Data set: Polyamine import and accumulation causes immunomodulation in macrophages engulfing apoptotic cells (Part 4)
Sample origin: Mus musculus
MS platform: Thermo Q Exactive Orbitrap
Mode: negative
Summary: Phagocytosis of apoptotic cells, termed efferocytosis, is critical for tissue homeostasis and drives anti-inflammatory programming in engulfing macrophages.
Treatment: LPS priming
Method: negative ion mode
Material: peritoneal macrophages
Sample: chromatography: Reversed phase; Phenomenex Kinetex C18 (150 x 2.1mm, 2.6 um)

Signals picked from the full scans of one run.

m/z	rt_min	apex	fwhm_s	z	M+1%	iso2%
152.082	4.67	4.7e3	2	-	-	-
145.024	4.68	8.2e3	5	-	-	-
139.039	4.68	7.1e3	30	-	-	-
96.976	4.70	2.9e4	10	-	-	-
149.023	4.70	5.6e3	5	-	-	-
152.885	4.70	5.2e3	3	-	-	-
154.995	4.70	4.8e3	3	-	-	-
112.980	4.71	1.4e4	6	-	-	-
177.040	4.71	7.2e3	7	-	-	-
204.903	4.71	6.9e3	8	-	-	-
68.997	4.71	5.9e3	4	-	-	-
142.061	4.71	5.7e3	6	-	-	-
147.019	4.71	4.6e3	2	-	-	-
94.982	4.72	7.3e3	6	-	-	-
110.974	4.72	6.5e3	3	-	-	-
116.985	4.72	6.0e3	4	-	-	-
136.897	4.72	5.8e3	8	-	-	-
96.976	4.73	2.3e4	2	-	-	-
154.989	4.75	6.5e3	8	-	-	-
102.063	4.75	6.0e3	11	-	-	-
135.066	4.75	5.9e3	9	-	-	-
107.037	4.75	5.9e3	6	-	-	-
136.990	4.75	5.7e3	2	-	-	-
152.082	4.76	6.5e3	7	-	-	-
227.201	4.76	5.6e3	5	-	-	-
177.077	4.77	6.0e3	3	-	-	-
121.059	4.77	5.4e3	5	-	-	-
147.055	4.77	5.0e3	7	-	-	-
113.925	4.78	6.1e3	19	-	-	-
117.931	4.78	6.7e3	7	-	-	-
126.066	4.78	5.1e3	4	-	-	-
152.885	4.78	4.5e3	3	-	-	-
112.980	4.79	1.4e4	14	-	-	-
112.980	4.80	1.3e4	11	-	-	-
170.045	4.80	6.8e3	4	-	-	-
118.991	4.80	6.3e3	8	-	-	-
83.995	4.80	5.9e3	11	-	-	-
134.071	4.80	5.5e3	6	-	-	-
109.984	4.80	5.4e3	6	-	-	-
96.976	4.81	3.6e4	6	-	-	-
105.029	4.81	6.8e3	8	-	-	-
154.935	4.81	6.5e3	9	-	-	-
177.040	4.81	6.4e3	7	-	-	-
139.943	4.81	5.7e3	4	-	-	-
138.038	4.81	4.8e3	3	-	-	-
167.056	4.82	6.1e3	5	-	-	-
129.065	4.83	5.9e3	4	-	-	-
194.056	4.85	7.2e3	24	-	-	-
130.956	4.85	6.3e3	10	-	-	-
149.023	4.85	5.9e3	8	-	-	-
186.076	4.86	5.5e3	6	-	-	-
235.169	4.86	5.2e3	3	-	-	-
209.003	4.87	5.3e3	6	-	-	-
93.044	4.88	5.6e3	3	-	-	-
100.990	4.89	5.1e3	4	-	-	-
157.011	4.89	4.5e3	4	-	-	-
88.998	4.89	5.1e3	4	-	-	-
70.011	4.90	5.6e3	7	-	-	-
164.977	4.91	6.5e3	8	-	-	-
78.984	4.92	7.2e3	23	-	-	-
184.076	4.92	5.5e3	7	-	-	-
153.946	4.92	5.2e3	6	-	-	-
96.976	4.94	2.8e4	5	-	-	-
154.935	4.94	6.4e3	5	-	-	-
138.018	4.96	1.9e4	5	-	-	-
124.003	4.97	1.7e4	15	-	-	-
173.056	4.97	5.6e3	6	-	-	-
